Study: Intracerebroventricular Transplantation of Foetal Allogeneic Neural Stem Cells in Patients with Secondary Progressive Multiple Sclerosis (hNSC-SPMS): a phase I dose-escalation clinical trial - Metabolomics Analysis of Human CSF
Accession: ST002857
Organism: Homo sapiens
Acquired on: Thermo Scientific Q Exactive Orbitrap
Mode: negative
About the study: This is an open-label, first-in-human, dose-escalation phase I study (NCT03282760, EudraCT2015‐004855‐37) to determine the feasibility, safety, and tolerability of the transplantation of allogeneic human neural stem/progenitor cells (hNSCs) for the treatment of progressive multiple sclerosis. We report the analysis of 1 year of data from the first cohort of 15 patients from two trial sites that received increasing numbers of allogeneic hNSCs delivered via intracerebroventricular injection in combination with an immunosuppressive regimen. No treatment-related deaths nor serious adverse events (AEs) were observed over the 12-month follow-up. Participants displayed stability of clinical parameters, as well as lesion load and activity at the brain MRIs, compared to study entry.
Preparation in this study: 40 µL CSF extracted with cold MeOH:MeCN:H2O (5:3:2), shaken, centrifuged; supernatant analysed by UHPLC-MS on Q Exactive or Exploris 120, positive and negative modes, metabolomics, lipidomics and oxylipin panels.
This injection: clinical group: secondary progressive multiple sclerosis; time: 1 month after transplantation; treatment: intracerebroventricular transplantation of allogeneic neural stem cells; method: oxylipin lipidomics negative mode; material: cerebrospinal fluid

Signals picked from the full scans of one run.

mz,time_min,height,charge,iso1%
286.8618,0.92,3.5e4,-,-
138.9199,0.92,2.6e4,-,-
136.0506,0.93,2.5e5,-,-
187.0619,0.93,8.3e4,-,-
174.0665,0.93,7.9e4,-,-
162.0188,0.93,7.5e4,-,-
104.9526,0.93,6.3e4,-,-
126.8799,0.93,6.0e4,-,-
193.0726,0.93,4.7e4,-,-
296.8906,0.93,4.6e4,-,-
198.0781,0.93,3.6e4,-,-
298.8876,0.93,3.0e4,-,-
122.0348,0.93,2.2e5,-,-
163.0617,0.93,1.8e5,-,-
121.0395,0.93,1.7e5,-,-
145.0512,0.93,1.5e5,-,-
133.0396,0.93,1.3e5,-,-
162.0664,0.93,1.3e5,-,-
107.0238,0.93,1.1e5,-,-
166.0614,0.93,1.0e5,-,-
119.0239,0.93,9.0e4,-,-
140.0455,0.93,8.6e4,-,-
107.0431,0.93,8.1e4,-,-
146.0351,0.93,7.2e4,-,-
195.1134,0.93,6.4e4,-,-
127.8725,0.93,6.2e4,-,-
110.0235,0.93,4.6e4,-,-
138.0298,0.93,4.3e4,-,-
191.0567,0.93,4.2e4,-,-
190.0617,0.93,4.0e4,-,-
142.0401,0.93,4.0e4,-,-
131.8752,0.93,3.7e4,-,-
120.0191,0.93,3.5e4,-,-
176.0459,0.93,3.5e4,-,-
158.0352,0.93,3.5e4,-,-
574.1103,0.93,2.7e4,-,-
210.0781,0.93,2.2e4,-,-
131.0351,0.94,1.3e5,-,-
186.1130,0.94,1.3e5,-,-
110.0347,0.94,1.2e5,-,-
137.0346,0.94,1.0e5,-,-
160.0508,0.94,9.4e4,-,-
238.9317,0.94,9.4e4,-,-
207.8364,0.94,6.0e4,-,-
129.8782,0.94,5.9e4,-,-
205.8393,0.94,5.3e4,-,-
123.0188,0.94,5.1e4,-,-
216.0888,0.94,5.1e4,-,-
150.0299,0.94,4.5e4,-,-
230.8999,0.94,3.8e4,-,-
199.0620,0.94,3.5e4,-,-
170.9435,0.94,3.4e4,-,-
142.9952,0.94,3.2e4,-,-
203.0568,0.94,3.1e4,-,-
175.8654,0.94,2.9e4,-,-
172.8671,0.94,2.8e4,-,-
232.0839,0.94,2.8e4,-,-
186.0668,0.94,2.7e4,-,-
246.0999,0.94,2.5e4,-,-
204.0891,0.94,2.3e4,-,-
102.9555,0.95,1.6e5,-,-
181.0501,0.95,9.7e4,-,-
111.0187,0.95,8.1e4,-,-
128.8770,0.95,4.4e4,-,-
136.9313,0.95,3.5e4,-,-
172.0509,0.95,3.2e4,-,-
129.0447,0.95,2.7e4,-,-
128.8803,0.95,2.6e4,-,-
129.0294,0.95,2.6e4,-,-
135.0553,0.95,9.5e4,-,-
118.0399,0.95,9.5e4,-,-
128.8703,0.95,7.1e4,-,-
325.8878,0.95,4.6e4,-,-
172.0621,0.95,4.5e4,-,-
219.0884,0.95,4.5e4,-,-
170.8701,0.95,4.1e4,-,-
228.0890,0.95,3.5e4,-,-
129.8699,0.95,3.3e4,-,-
183.0669,0.95,3.2e4,-,-
251.1151,0.95,2.7e4,-,-
312.9272,0.95,2.5e4,-,-
200.0935,0.95,2.3e4,-,-
363.8807,0.95,2.3e4,-,-
124.0504,0.96,2.0e5,-,-
240.9287,0.96,2.9e4,-,-
148.9488,0.97,3.6e4,-,-
360.9745,0.97,3.5e4,-,-
127.0501,0.97,1.6e5,-,-
177.0398,0.97,2.9e4,-,-
151.0697,0.97,2.6e4,-,-
161.9612,0.98,1.1e5,-,-
145.9662,0.98,4.8e4,-,-
587.9786,0.98,3.3e4,-,-
124.8934,0.98,2.4e4,-,-
256.1206,0.98,2.1e4,-,-
215.8683,0.98,2.1e4,-,-
154.0500,0.99,3.6e4,-,-
221.8423,0.99,2.6e4,-,-
224.9988,0.99,2.2e4,-,-
164.9265,0.99,1.3e5,-,-
245.9468,0.99,1.0e5,-,-
290.9402,0.99,3.9e4,-,-
293.8828,0.99,3.1e4,-,-
251.8855,0.99,2.3e4,-,-
168.0659,0.99,2.1e4,-,-
238.1196,0.99,1.9e4,-,-
151.0503,1.00,1.4e5,-,-
291.8853,1.00,5.8e4,-,-
213.0489,1.00,4.8e4,-,-
150.9879,1.00,3.6e4,-,-
411.9591,1.00,2.3e4,-,-
261.9419,1.01,2.5e5,-,-
167.0194,1.01,1.4e5,-,-
280.9894,1.01,9.2e4,-,-
267.9290,1.01,9.0e4,-,-
180.8990,1.01,6.6e4,-,-
136.8935,1.01,6.6e4,-,-
124.0392,1.01,6.2e4,-,-
183.8972,1.01,5.3e4,-,-
139.9070,1.01,4.4e4,-,-
213.0253,1.01,3.0e4,-,-
186.8650,1.01,2.4e4,-,-
384.9356,1.01,2.4e4,-,-
209.1291,1.01,2.3e4,-,-
357.9243,1.01,7.9e4,-,-
225.9154,1.01,5.5e4,-,-
379.9063,1.01,3.9e4,-,-
200.9486,1.01,3.8e4,-,-
585.9816,1.01,3.6e4,-,-
172.0972,1.01,3.5e4,-,-
596.0104,1.01,2.0e4,-,-
248.9605,1.02,1.2e5,-,-
307.9476,1.02,6.5e4,-,-
189.9564,1.02,5.3e4,-,-
112.0504,1.02,4.8e4,-,-
287.9417,1.02,3.6e4,-,-
125.8983,1.02,2.4e4,-,-
182.8999,1.02,2.3e4,-,-
316.9481,1.03,6.2e4,-,-
244.8975,1.03,2.6e4,-,-
254.9170,1.03,2.5e4,-,-
447.8940,1.03,2.5e4,-,-
387.0975,1.03,2.1e4,-,-
225.0073,1.03,2.0e4,-,-
136.9088,1.04,4.6e4,-,-
166.9235,1.04,4.5e4,-,-
156.9585,1.04,4.0e4,-,-
137.8913,1.04,2.7e4,-,-
661.9982,1.04,2.6e4,-,-
121.0589,1.04,2.2e4,-,-
335.9166,1.05,6.9e4,-,-
225.8971,1.05,2.7e4,-,-
226.9971,1.05,2.6e4,-,-
226.9658,1.05,2.6e4,-,-
319.8725,1.05,2.6e4,-,-
251.1151,1.05,2.1e4,-,-
297.9011,1.05,2.5e4,-,-
158.0814,1.06,5.7e4,-,-
660.0009,1.06,2.9e4,-,-
227.0933,1.06,2.3e4,-,-
397.8889,1.07,3.8e4,-,-
396.8911,1.07,2.5e4,-,-
125.0597,1.07,3.2e4,-,-
125.8989,1.07,2.9e4,-,-
168.0658,1.07,2.4e4,-,-
394.8907,1.07,2.3e4,-,-
187.1333,1.07,2.1e4,-,-
237.0992,1.07,2.0e4,-,-
194.9732,1.08,5.3e4,-,-
329.9014,1.08,4.5e4,-,-
131.0351,1.09,1.1e5,-,-
285.0654,1.09,2.3e4,-,-
258.9161,1.09,2.1e4,-,-
175.0136,1.09,1.6e5,-,-
201.0774,1.09,7.1e4,-,-
177.0107,1.09,6.0e4,-,-
247.0137,1.09,4.4e4,-,-
206.9513,1.09,4.0e4,-,-
383.9764,1.09,3.9e4,-,-
257.1025,1.09,3.2e4,-,-
209.9496,1.09,3.0e4,-,-
185.0425,1.10,2.0e5,-,-
229.0689,1.10,1.1e5,-,-
188.9857,1.10,3.2e4,-,-
216.9802,1.10,2.9e4,-,-
237.0144,1.10,2.8e4,-,-
361.9945,1.10,2.7e4,-,-
243.0844,1.10,2.6e4,-,-
274.1314,1.10,2.1e4,-,-
286.9696,1.10,2.1e4,-,-
242.1047,1.10,2.3e4,-,-
137.0458,1.11,2.0e4,-,-
263.1146,1.12,2.0e4,-,-
176.0459,1.12,2.0e4,-,-
204.0886,1.12,3.0e4,-,-
183.0666,1.12,2.5e4,-,-
141.0295,1.12,2.4e4,-,-
163.0507,1.12,2.4e4,-,-
179.0707,1.12,2.3e4,-,-
130.0862,1.12,2.2e4,-,-
